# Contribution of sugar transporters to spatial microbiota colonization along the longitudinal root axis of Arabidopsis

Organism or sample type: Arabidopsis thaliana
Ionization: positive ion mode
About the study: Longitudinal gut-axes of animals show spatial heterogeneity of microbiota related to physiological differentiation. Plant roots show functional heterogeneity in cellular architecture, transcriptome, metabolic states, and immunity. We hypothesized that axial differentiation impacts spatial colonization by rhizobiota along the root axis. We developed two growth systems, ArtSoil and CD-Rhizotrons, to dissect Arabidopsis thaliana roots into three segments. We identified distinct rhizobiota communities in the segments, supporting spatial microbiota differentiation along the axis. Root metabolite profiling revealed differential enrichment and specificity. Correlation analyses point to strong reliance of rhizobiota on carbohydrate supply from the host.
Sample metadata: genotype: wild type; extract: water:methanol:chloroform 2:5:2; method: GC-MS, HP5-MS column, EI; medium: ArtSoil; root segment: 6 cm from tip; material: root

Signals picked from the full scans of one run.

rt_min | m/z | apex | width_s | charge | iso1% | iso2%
12.22 | 333.133 | 4.1e3 | 2 | - | - | -
12.22 | 197.108 | 7.3e3 | 2 | 1 | 20 | 8
12.22 | 86.041 | 4.5e3 | 2 | - | - | -
12.23 | 204.097 | 4.0e3 | 2 | 1 | 23 | -
12.23 | 89.041 | 3.4e3 | 2 | - | - | -
12.25 | 226.122 | 4.1e3 | 2 | - | - | -
12.26 | 117.035 | 1.1e4 | 2 | 1 | 11 | 6
12.26 | 129.036 | 4.3e3 | 2 | - | - | -
12.26 | 257.189 | 6.0e3 | 2 | 1 | 20 | 6
12.34 | 341.013 | 1.6e4 | 2 | - | - | -
12.34 | 592.169 | 1.3e4 | 2 | - | - | -
12.34 | 593.167 | 9.0e3 | 2 | 1 | 39 | 18
12.34 | 295.098 | 5.0e3 | 2 | - | - | -
12.35 | 591.169 | 2.0e4 | 2 | - | - | -
12.35 | 429.083 | 7.6e3 | 1 | 1 | 37 | 28
12.35 | 326.114 | 4.1e3 | 1 | - | - | -
12.35 | 503.099 | 3.3e3 | 2 | 1 | 46 | 34
12.35 | 324.983 | 3.6e3 | 2 | - | - | -
12.38 | 312.947 | 5.2e3 | 2 | - | - | -
12.38 | 252.981 | 3.6e3 | 2 | - | - | -
12.38 | 310.966 | 3.3e3 | 1 | - | - | -
12.38 | 489.048 | 2.9e4 | 2 | 1 | 48 | 34
12.38 | 359.061 | 2.9e4 | 2 | 1 | 20 | -
12.38 | 577.117 | 2.4e4 | 2 | 1 | 55 | 42
12.38 | 341.018 | 2.4e4 | 2 | - | - | -
12.38 | 324.991 | 2.4e4 | 2 | - | - | -
12.38 | 265.017 | 2.1e4 | 2 | 1 | 28 | -
12.38 | 131.033 | 2.1e4 | 2 | - | - | -
12.38 | 248.985 | 1.9e4 | 2 | - | - | -
12.38 | 133.047 | 1.8e4 | 2 | - | - | -
12.38 | 473.017 | 1.7e4 | 2 | 1 | 44 | 32
12.38 | 382.969 | 1.6e4 | 2 | 1 | 37 | -
12.38 | 456.986 | 1.4e4 | 2 | 1 | 42 | 47
12.38 | 205.051 | 1.3e4 | 2 | - | - | -
12.38 | 131.065 | 1.2e4 | 1 | - | - | -
12.38 | 191.012 | 1.2e4 | 2 | 1 | 22 | -
12.38 | 404.975 | 1.1e4 | 2 | 1 | 26 | 10
12.38 | 117.020 | 1.0e4 | 2 | 1 | 15 | -
12.38 | 250.978 | 1.0e4 | 2 | - | - | -
12.38 | 323.002 | 9.8e3 | 2 | - | - | -
12.38 | 325.989 | 8.5e3 | 1 | - | - | -
12.38 | 145.084 | 8.0e3 | 2 | - | - | -
12.38 | 342.016 | 7.6e3 | 2 | - | - | -
12.38 | 295.095 | 6.9e3 | 1 | 1 | 26 | 20
12.38 | 189.019 | 6.2e3 | 2 | 1 | 20 | -
12.38 | 285.027 | 6.2e3 | 1 | - | - | -
12.38 | 419.021 | 5.5e3 | 2 | - | - | -
12.38 | 269.989 | 5.2e3 | 2 | - | - | -
12.38 | 279.067 | 5.2e3 | 2 | - | - | -
12.38 | 343.013 | 5.2e3 | 2 | - | - | -
12.38 | 150.053 | 4.9e3 | 2 | - | - | -
12.38 | 442.962 | 4.8e3 | 2 | 1 | 36 | 29
12.38 | 561.085 | 4.6e3 | 2 | 1 | 50 | 39
12.38 | 134.045 | 4.4e3 | 2 | - | - | -
12.38 | 370.933 | 4.4e3 | 2 | 1 | 39 | 36
12.38 | 231.119 | 3.6e3 | 2 | 1 | 27 | 16
12.38 | 324.001 | 3.4e3 | 2 | - | - | -
12.38 | 206.054 | 3.3e3 | 2 | - | - | -
12.38 | 132.034 | 3.2e3 | 2 | - | - | -
12.38 | 251.976 | 3.1e3 | 1 | - | - | -
12.38 | 87.061 | 3.1e3 | 2 | - | - | -
12.38 | 424.925 | 3.0e3 | 2 | 1 | 41 | -
12.38 | 308.976 | 2.9e3 | 1 | - | - | -
12.38 | 245.098 | 1.3e4 | 2 | 1 | 23 | 13
12.38 | 440.955 | 7.3e3 | 2 | 1 | 47 | -
12.38 | 249.985 | 5.2e3 | 2 | - | - | -
12.38 | 75.104 | 5.0e3 | 39 | - | - | -
12.38 | 312.950 | 4.4e3 | 2 | - | - | -
12.38 | 299.058 | 4.4e3 | 2 | - | - | -
12.38 | 69.029 | 4.3e3 | 1 | - | - | -
12.38 | 189.068 | 3.5e3 | 1 | - | - | -
12.38 | 217.104 | 3.4e3 | 2 | - | - | -
12.42 | 105.031 | 3.3e3 | 4 | - | - | -
12.51 | 217.103 | 9.3e3 | 5 | - | - | -
12.52 | 245.098 | 5.6e3 | 2 | - | - | -
12.54 | 100.056 | 4.3e3 | 2 | - | - | -
12.54 | 133.035 | 3.0e3 | 1 | - | - | -
12.54 | 231.129 | 1.6e4 | 2 | 1 | 22 | 9
12.54 | 116.086 | 1.5e4 | 2 | - | - | -
12.54 | 132.081 | 1.1e4 | 2 | - | - | -
12.54 | 141.082 | 1.0e4 | 2 | - | - | -
12.54 | 188.089 | 9.8e3 | 2 | - | - | -
12.54 | 74.046 | 7.4e3 | 3 | - | - | -
12.54 | 116.051 | 6.5e3 | 2 | - | - | -
12.54 | 218.100 | 5.2e3 | 1 | - | - | -
12.54 | 131.069 | 4.7e3 | 2 | - | - | -
12.54 | 258.117 | 4.3e3 | 1 | - | - | -
12.54 | 147.170 | 3.8e3 | 12 | - | - | -
12.54 | 159.081 | 3.6e3 | 1 | - | - | -
12.54 | 202.069 | 3.6e3 | 2 | - | - | -
12.55 | 117.071 | 6.6e3 | 2 | - | - | -
12.55 | 305.135 | 3.1e3 | 1 | - | - | -
12.55 | 408.193 | 3.0e3 | 2 | 1 | 37 | 24
12.56 | 451.070 | 1.1e4 | 2 | 1 | 35 | 22
12.56 | 307.151 | 3.6e3 | 2 | 1 | 29 | -
12.56 | 221.081 | 3.2e3 | 6 | - | - | -
12.56 | 103.055 | 4.4e3 | 3 | - | - | -
12.60 | 212.151 | 3.5e3 | 2 | 1 | 17 | -
12.60 | 197.128 | 6.1e3 | 2 | - | - | -
12.60 | 155.083 | 4.1e3 | 2 | - | - | -
12.62 | 174.110 | 5.8e3 | 2 | - | - | -
12.65 | 217.104 | 9.5e3 | 2 | - | - | -
12.65 | 197.129 | 6.8e3 | 2 | 1 | 18 | -
12.65 | 212.153 | 3.9e3 | 2 | 1 | 19 | -
12.65 | 155.084 | 4.6e3 | 2 | - | - | -
12.70 | 217.104 | 2.2e4 | 2 | 1 | 22 | 10
12.70 | 307.152 | 9.7e3 | 2 | 1 | 33 | 13
12.70 | 103.055 | 8.1e3 | 2 | - | - | -
12.70 | 204.097 | 3.3e3 | 2 | - | - | -
12.70 | 189.074 | 4.7e3 | 2 | 1 | 19 | -
12.71 | 129.037 | 4.2e3 | 2 | - | - | -
12.71 | 117.037 | 3.6e3 | 3 | - | - | -
12.71 | 169.101 | 3.0e3 | 2 | - | - | -
12.74 | 131.071 | 5.2e3 | 2 | - | - | -
12.74 | 90.072 | 3.8e3 | 2 | - | - | -
12.74 | 174.109 | 3.4e3 | 3 | - | - | -
12.74 | 147.171 | 3.2e3 | 19 | - | - | -
12.74 | 139.066 | 3.0e3 | 3 | - | - | -
12.75 | 84.043 | 9.6e3 | 3 | - | - | -
12.75 | 116.050 | 6.1e3 | 3 | - | - | -
12.75 | 83.059 | 6.0e3 | 3 | - | - | -
12.75 | 158.067 | 5.3e3 | 2 | 1 | 20 | -
12.75 | 173.108 | 2.3e4 | 3 | - | - | -
12.75 | 155.097 | 1.0e4 | 3 | - | - | -
12.75 | 157.082 | 7.7e3 | 3 | - | - | -
12.75 | 229.114 | 4.4e3 | 3 | - | - | -
12.75 | 220.090 | 3.8e3 | 2 | - | - | -
12.77 | 268.078 | 1.9e4 | 2 | 1 | 22 | 10
12.78 | 221.130 | 5.1e3 | 2 | - | - | -
12.78 | 277.194 | 2.1e4 | 2 | 1 | 22 | -
12.78 | 292.217 | 8.8e3 | 2 | 1 | 28 | -
12.78 | 278.196 | 4.7e3 | 2 | - | - | -
12.79 | 306.145 | 6.4e3 | 1 | - | - | -
12.79 | 129.036 | 2.0e4 | 2 | - | - | -
12.79 | 288.117 | 6.8e3 | 1 | 1 | 26 | 11
12.79 | 217.103 | 6.5e3 | 2 | - | - | -
12.79 | 155.049 | 5.3e3 | 2 | - | - | -
12.79 | 307.147 | 3.1e3 | 2 | - | - | -
12.80 | 275.155 | 4.7e3 | 2 | - | - | -
12.81 | 322.135 | 4.4e3 | 2 | 1 | 33 | 15
12.82 | 137.130 | 4.1e3 | 2 | - | - | -
12.83 | 97.100 | 2.3e4 | 2 | 1 | 10 | -
12.83 | 231.119 | 5.5e3 | 2 | 1 | 27 | -
12.83 | 67.053 | 3.0e3 | 2 | - | - | -
12.83 | 123.115 | 6.0e3 | 2 | - | - | -
12.83 | 69.068 | 5.0e3 | 2 | - | - | -
12.83 | 83.083 | 4.1e3 | 2 | - | - | -
12.83 | 109.099 | 3.2e3 | 2 | - | - | -
12.83 | 81.068 | 3.2e3 | 2 | - | - | -
12.84 | 189.074 | 3.5e3 | 2 | - | - | -
12.84 | 160.077 | 3.2e3 | 2 | - | - | -
12.84 | 277.143 | 3.0e3 | 2 | - | - | -
12.86 | 309.129 | 4.8e3 | 2 | - | - | -
12.90 | 272.142 | 3.5e3 | 2 | - | - | -
12.91 | 143.049 | 1.6e4 | 2 | - | - | -
12.91 | 143.080 | 8.9e3 | 2 | - | - | -
12.91 | 157.067 | 3.3e3 | 2 | - | - | -
12.91 | 149.050 | 2.4e4 | 2 | - | - | -
12.91 | 117.034 | 2.3e4 | 2 | 1 | 10 | 12
12.91 | 129.035 | 2.2e4 | 1 | - | - | -
12.91 | 133.012 | 1.8e4 | 1 | - | - | -
12.91 | 133.045 | 1.7e4 | 1 | - | - | -
12.91 | 243.117 | 1.7e4 | 1 | - | - | -
12.91 | 131.034 | 1.6e4 | 2 | 1 | 15 | -
12.91 | 171.080 | 1.4e4 | 2 | 1 | 17 | -
12.91 | 103.054 | 1.3e4 | 1 | 1 | 12 | -
12.91 | 81.032 | 1.2e4 | 1 | - | - | -
12.91 | 155.051 | 1.2e4 | 1 | - | - | -
12.91 | 161.060 | 9.0e3 | 1 | 1 | 11 | -
12.91 | 317.135 | 8.7e3 | 1 | 1 | 32 | 17
12.91 | 101.031 | 8.4e3 | 1 | - | - | -
12.91 | 142.078 | 8.1e3 | 2 | - | - | -
12.91 | 69.031 | 7.8e3 | 1 | - | - | -
12.91 | 245.101 | 6.3e3 | 1 | 1 | 27 | 16
12.91 | 113.039 | 6.0e3 | 1 | 1 | 13 | -
12.91 | 260.123 | 5.6e3 | 1 | - | - | -
12.91 | 89.040 | 5.3e3 | 1 | 1 | 14 | -
12.91 | 169.065 | 5.0e3 | 1 | - | - | -
12.91 | 183.045 | 4.5e3 | 1 | - | - | -
12.91 | 61.011 | 4.3e3 | 2 | - | - | -
12.91 | 220.101 | 4.0e3 | 1 | - | - | -
12.91 | 134.037 | 3.7e3 | 1 | - | - | -
12.91 | 273.094 | 3.7e3 | 1 | - | - | -
12.91 | 305.135 | 3.5e3 | 2 | - | - | -
12.91 | 150.049 | 3.5e3 | 2 | - | - | -
12.91 | 170.071 | 3.3e3 | 1 | - | - | -
12.91 | 72.038 | 3.3e3 | 2 | - | - | -
12.91 | 336.164 | 3.2e3 | 1 | - | - | -
12.91 | 103.018 | 1.1e4 | 2 | - | - | -
12.91 | 116.027 | 6.2e3 | 1 | - | - | -
12.91 | 75.103 | 5.9e3 | 20 | 1 | 8 | -
12.91 | 130.064 | 5.4e3 | 2 | - | - | -
12.91 | 332.158 | 5.4e3 | 2 | - | - | -
12.91 | 244.117 | 4.6e3 | 2 | - | - | -
12.91 | 116.058 | 4.1e3 | 1 | - | - | -
12.96 | 221.080 | 2.7e4 | 2 | 1 | 23 | 13
12.96 | 207.029 | 1.5e4 | 2 | 1 | 18 | 12
12.96 | 295.097 | 1.1e4 | 2 | 1 | 31 | 19
12.96 | 281.046 | 1.1e4 | 2 | 1 | 27 | 17
12.96 | 369.115 | 5.7e3 | 2 | 1 | 35 | 24
